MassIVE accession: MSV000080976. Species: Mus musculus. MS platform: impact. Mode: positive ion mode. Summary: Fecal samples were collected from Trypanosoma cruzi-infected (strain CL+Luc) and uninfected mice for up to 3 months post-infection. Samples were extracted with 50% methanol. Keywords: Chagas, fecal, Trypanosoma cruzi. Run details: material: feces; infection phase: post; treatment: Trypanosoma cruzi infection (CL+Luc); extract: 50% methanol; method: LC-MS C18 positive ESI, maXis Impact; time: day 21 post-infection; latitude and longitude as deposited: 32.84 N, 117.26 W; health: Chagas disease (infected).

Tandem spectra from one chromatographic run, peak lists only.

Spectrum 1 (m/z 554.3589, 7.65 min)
# mz|int
117.0953|3
131.0742|2
175.1384|2
331.1786|2
371.2554|1
389.2176|2
448.2540|1
525.3561|5
525.8589|3
554.3571|100

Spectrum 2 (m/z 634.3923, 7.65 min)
# mz|int
103.0811|3
117.0960|4
131.0756|24
132.0798|4
403.2351|3
598.3859|21
598.8842|18
599.3818|5
631.3922|3
634.3940|100

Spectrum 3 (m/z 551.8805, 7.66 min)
# mz|int
117.0970|74
131.0775|42
175.1369|73
389.2155|46
389.2562|28
447.2618|49
505.3026|30
525.3582|100
525.8552|92
550.3184|31

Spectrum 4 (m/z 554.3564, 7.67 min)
# mz|int
101.1030|1
117.0603|2
117.0957|2
175.1395|2
233.1810|1
331.1719|3
389.2157|2
525.3521|4
525.8596|3
554.3553|100

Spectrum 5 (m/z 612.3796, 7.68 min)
# mz|int
103.0438|2
117.0958|2
131.0757|17
547.3661|2
576.3707|17
576.8701|18
577.3760|6
577.8765|2
609.3714|4
612.3793|100

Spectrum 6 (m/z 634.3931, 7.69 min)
# mz|int
117.0964|4
131.0748|26
175.1373|4
189.1183|3
598.3845|18
598.8815|15
599.3839|10
605.9102|4
631.4068|3
634.3924|100

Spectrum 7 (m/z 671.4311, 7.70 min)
# mz|int
87.0503|3
117.0964|7
131.0770|7
157.1247|2
175.1374|5
233.1751|2
635.4193|5
635.9243|5
642.4305|2
671.4289|100

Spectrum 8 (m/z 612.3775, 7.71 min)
# mz|int
103.0831|4
131.0755|17
175.1386|2
576.3712|25
576.8687|13
577.3687|5
577.8719|2
583.3673|2
609.3614|3
612.3788|100

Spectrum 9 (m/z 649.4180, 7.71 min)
# mz|int
117.0950|4
131.0762|7
175.1363|3
233.1775|3
335.2581|9
521.2894|1
613.4038|3
613.9111|5
647.4054|2
649.4158|100

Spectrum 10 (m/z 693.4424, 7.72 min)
# mz|int
103.0446|2
108.0912|2
115.0800|3
117.0972|4
131.0758|2
175.1377|4
657.9401|2
667.3900|2
690.4468|2
693.4413|100

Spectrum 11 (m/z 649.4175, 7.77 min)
# mz|int
117.0964|6
175.1385|2
389.2539|2
405.2150|2
463.2540|2
521.2975|2
620.4003|2
620.9186|2
637.3779|2
649.4163|100

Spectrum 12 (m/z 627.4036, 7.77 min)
# mz|int
117.0967|4
157.1070|1
175.1381|3
389.2583|1
419.2327|1
477.2743|1
593.3536|1
598.3977|1
598.8968|1
627.4033|100

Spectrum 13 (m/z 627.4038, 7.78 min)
# mz|int
103.0446|2
117.0965|3
175.1384|2
361.1866|2
477.2696|2
535.3069|2
593.3496|2
598.4009|2
598.9004|2
627.4036|100

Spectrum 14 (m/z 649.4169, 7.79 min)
# mz|int
103.0450|3
117.0968|5
157.1084|2
175.1371|4
405.2119|2
471.3823|2
579.3466|2
620.4134|2
637.3776|3
649.4169|100

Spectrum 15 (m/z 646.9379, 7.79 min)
# mz|int
87.0506|48
117.0958|100
157.1084|48
175.1368|64
233.1769|53
331.2266|50
471.3865|53
620.4247|60
620.9182|57
643.4245|51

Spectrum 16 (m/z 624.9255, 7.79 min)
# mz|int
103.0449|21
117.0956|48
175.1370|24
361.1872|21
419.2288|23
477.2738|20
593.3546|17
598.4014|27
598.9022|22
622.0292|100

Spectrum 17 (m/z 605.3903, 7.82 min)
# mz|int
117.0961|4
165.0959|4
175.1365|3
371.2439|2
375.1987|2
433.2460|2
491.2919|2
576.3863|3
576.8894|2
605.3889|100

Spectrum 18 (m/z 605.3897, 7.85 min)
# mz|int
103.0436|3
117.0964|3
165.0977|3
175.1373|3
389.2541|2
433.2429|3
491.2906|2
576.3859|2
576.8937|2
605.3897|100

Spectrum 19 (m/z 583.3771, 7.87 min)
# mz|int
117.0598|1
117.0944|2
175.1390|2
313.2048|1
331.1755|2
389.2226|2
545.3657|1
554.3779|3
554.8800|4
583.3784|100

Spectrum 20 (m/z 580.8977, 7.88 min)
# mz|int
117.0975|79
157.1089|28
175.1373|47
233.1761|31
339.2952|33
389.2248|47
447.2591|44
505.3033|38
554.3698|92
554.8771|100

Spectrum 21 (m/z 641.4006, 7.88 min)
# mz|int
103.0446|3
103.0815|3
131.0763|14
331.2253|4
605.3324|4
605.3937|19
605.8901|18
606.4023|4
638.3875|7
641.4006|100

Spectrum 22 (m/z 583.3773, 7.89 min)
# mz|int
117.0959|4
175.1383|3
313.2002|2
331.2157|2
389.2214|2
447.2600|2
505.3018|2
554.3746|4
554.8705|3
583.3778|100

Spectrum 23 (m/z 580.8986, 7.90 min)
# mz|int
117.0970|57
175.1371|32
313.2009|21
389.2199|25
389.2552|28
447.2554|39
505.3054|36
554.3746|100
554.8694|45
563.3488|25

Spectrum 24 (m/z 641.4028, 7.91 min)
# mz|int
131.0751|22
132.0810|4
233.1746|4
331.2294|4
403.2368|3
605.3885|22
605.8947|20
606.3974|5
639.4011|5
641.4022|100

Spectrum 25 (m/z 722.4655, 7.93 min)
# mz|int
103.0443|2
117.0958|6
157.1072|2
175.1377|4
233.1799|3
389.2549|2
551.3027|2
667.3929|2
693.4624|2
722.4656|100

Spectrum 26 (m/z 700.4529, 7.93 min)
# mz|int
103.0455|2
108.0922|2
117.0969|4
157.1077|2
175.1381|5
186.1292|2
233.1767|2
391.1954|2
507.2791|2
700.4504|100

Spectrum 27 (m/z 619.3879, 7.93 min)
# mz|int
131.0752|12
389.2187|2
540.0062|2
554.3755|2
583.3776|23
583.8793|14
584.3775|7
584.8785|3
590.3778|3
619.3869|100

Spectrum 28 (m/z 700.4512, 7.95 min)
# mz|int
117.0961|6
157.1083|3
175.1371|4
313.2005|2
389.2517|2
449.2391|2
623.3629|2
671.4544|2
681.4017|2
700.4517|100

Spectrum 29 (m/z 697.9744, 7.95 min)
# mz|int
99.0872|37
117.0963|100
157.1079|26
175.1375|80
186.1296|27
233.1785|53
565.3223|35
623.3635|30
681.4045|30
694.4596|36

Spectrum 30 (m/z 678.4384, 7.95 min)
# mz|int
103.0449|3
117.0971|6
157.1242|2
175.1384|4
186.1291|2
233.1785|2
579.3366|2
637.3822|2
649.4344|2
678.4370|100

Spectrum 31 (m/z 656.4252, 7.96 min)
# mz|int
99.0861|1
117.0963|4
131.0756|1
157.1084|2
175.1374|4
419.2263|2
535.3076|2
627.4207|2
651.3942|2
656.4255|100

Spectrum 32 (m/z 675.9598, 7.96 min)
# mz|int
103.0439|44
117.0968|100
157.1264|39
175.1385|73
233.1798|47
389.2585|33
447.2954|28
463.2533|30
579.3367|33
649.9402|32

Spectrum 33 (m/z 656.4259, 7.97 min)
# mz|int
103.0455|2
117.0958|5
175.1375|3
419.2305|2
477.2728|2
535.3126|2
627.4172|2
627.9293|2
651.3981|2
656.4244|100

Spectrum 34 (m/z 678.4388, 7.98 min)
# mz|int
103.0442|2
117.0959|6
175.1369|4
347.1696|2
389.2553|2
405.2109|3
463.2520|2
579.3376|2
649.4315|2
678.4379|100

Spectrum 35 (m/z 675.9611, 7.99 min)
# mz|int
103.0452|55
117.0963|100
175.1377|86
233.1801|63
313.2013|45
347.1746|38
389.2535|34
405.2104|40
637.3721|42
672.4534|48

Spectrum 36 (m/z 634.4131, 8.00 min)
# mz|int
87.0505|2
103.0452|3
117.0971|4
175.1383|5
313.2030|2
317.1631|2
605.4094|2
605.9097|2
607.3627|2
634.4106|100

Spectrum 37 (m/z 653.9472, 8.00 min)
# mz|int
103.0447|62
117.0970|75
175.1385|100
233.1803|66
361.1812|52
419.2250|53
447.2923|71
593.3541|62
627.4250|55
651.3929|64

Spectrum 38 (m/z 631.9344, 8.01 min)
# mz|int
103.0440|41
117.0966|100
157.1260|33
161.0864|31
175.1379|60
233.1802|44
375.1996|43
389.2534|32
491.2870|43
605.4092|46

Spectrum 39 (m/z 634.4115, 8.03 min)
# mz|int
103.0427|2
117.0957|3
175.1383|3
375.2018|3
389.2538|3
433.2429|3
605.4093|4
605.9172|2
607.3676|3
634.4120|100

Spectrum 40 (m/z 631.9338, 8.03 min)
# mz|int
103.0439|93
117.0961|100
157.1058|63
175.1357|81
233.1786|69
375.2025|79
433.2437|88
491.2844|64
605.9128|75
607.3758|55

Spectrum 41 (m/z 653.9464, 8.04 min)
# mz|int
103.0445|47
117.0971|100
175.1376|53
186.1290|46
313.1996|41
349.2128|40
361.1871|40
627.4249|48
650.4430|88
651.3965|52

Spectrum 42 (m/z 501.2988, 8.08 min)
# mz|int
457.2811|2
498.3647|2
499.3427|20
501.2992|100

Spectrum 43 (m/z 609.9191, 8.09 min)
# mz|int
117.0962|100
157.1071|38
175.1366|58
233.1802|60
389.2220|44
447.2583|92
505.2992|41
583.3953|98
583.8973|87
607.3959|32

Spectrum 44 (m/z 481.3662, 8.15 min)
# mz|int
95.0922|4
165.0956|5
187.0797|5
321.2802|10
395.2958|6
399.3261|8
451.3536|5
479.3141|35
479.3517|16
481.3665|100

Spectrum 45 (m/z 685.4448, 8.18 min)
# mz|int
117.0963|6
175.1374|5
186.1291|3
233.1792|3
389.2546|3
419.2297|2
447.2954|2
477.2702|2
593.3499|2
685.4439|100

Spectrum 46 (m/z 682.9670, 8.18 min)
# mz|int
99.0857|32
103.0444|35
117.0956|100
157.1263|39
175.1385|58
186.1278|38
419.2259|33
535.3102|30
593.3562|34
651.3946|34

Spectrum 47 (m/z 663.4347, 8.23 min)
# mz|int
117.0966|4
175.1383|4
186.1287|2
233.1774|2
389.2541|3
433.2433|3
491.2848|3
549.3249|2
607.3686|2
663.4327|100

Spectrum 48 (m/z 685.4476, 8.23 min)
# mz|int
103.0454|5
117.0957|6
157.1274|3
175.1365|8
186.1285|3
233.1774|3
361.1905|3
477.2703|3
535.3123|3
685.4437|100

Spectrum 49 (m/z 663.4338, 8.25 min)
# mz|int
103.0439|3
117.0957|5
157.1103|2
157.1249|3
175.1374|6
186.1291|2
433.2430|3
447.2893|2
491.2839|2
663.4325|100

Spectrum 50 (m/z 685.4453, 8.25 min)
# mz|int
99.0868|5
117.0969|9
131.0761|8
157.1261|4
175.1395|9
233.1776|4
313.2008|3
389.2550|3
651.4005|3
685.4471|100

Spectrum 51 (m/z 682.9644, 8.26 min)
# mz|int
117.0968|61
131.0749|50
175.1367|36
361.1863|19
389.2529|21
678.9628|18
679.4547|100
679.9707|32
680.4724|20
681.4209|25

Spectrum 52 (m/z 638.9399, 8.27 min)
# mz|int
117.0964|64
175.1348|56
233.1793|34
331.2104|33
389.2208|47
447.2586|33
447.2945|33
505.3067|37
563.3426|37
612.4155|100

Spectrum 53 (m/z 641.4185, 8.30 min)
# mz|int
117.0585|3
117.0957|5
175.1381|3
389.2554|3
447.2585|4
505.3036|2
563.3408|3
612.4138|4
612.9206|4
641.4182|100

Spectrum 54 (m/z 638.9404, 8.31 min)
# mz|int
117.0584|43
117.0955|100
157.1267|35
175.1373|53
389.2169|48
447.2565|56
581.2449|66
612.4152|85
612.9157|39
635.4003|45

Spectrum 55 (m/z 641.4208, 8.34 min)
# mz|int
115.0809|2
117.0599|2
117.0953|3
175.1364|3
313.2000|2
447.2614|2
612.4126|3
612.9086|2
621.3848|3
641.4185|100

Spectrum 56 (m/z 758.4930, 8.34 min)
# mz|int
117.0966|7
157.1078|3
175.1377|9
186.1314|3
233.1796|3
389.2530|3
447.2949|3
681.4061|4
739.4428|4
758.4935|100

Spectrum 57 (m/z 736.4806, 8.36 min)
# mz|int
103.0449|4
117.0968|9
157.1085|4
175.1375|6
233.1785|3
389.2538|3
447.2968|4
637.3803|3
695.4202|3
736.4806|100

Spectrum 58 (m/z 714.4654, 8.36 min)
# mz|int
103.0451|3
117.0970|5
175.1380|3
186.1290|2
233.1769|3
389.2506|3
447.2963|3
477.2687|3
709.4371|3
714.4672|100

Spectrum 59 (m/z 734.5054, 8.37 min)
# mz|int
103.0452|34
117.0963|95
157.1086|31
175.1379|100
186.1285|52
233.1801|35
389.2575|32
447.2971|35
563.3724|30
637.3824|31

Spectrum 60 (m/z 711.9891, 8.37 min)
# mz|int
103.0440|49
108.0913|50
117.0964|100
175.1376|82
233.1802|84
389.2523|50
447.2968|47
477.2702|62
651.3954|51
709.4341|77
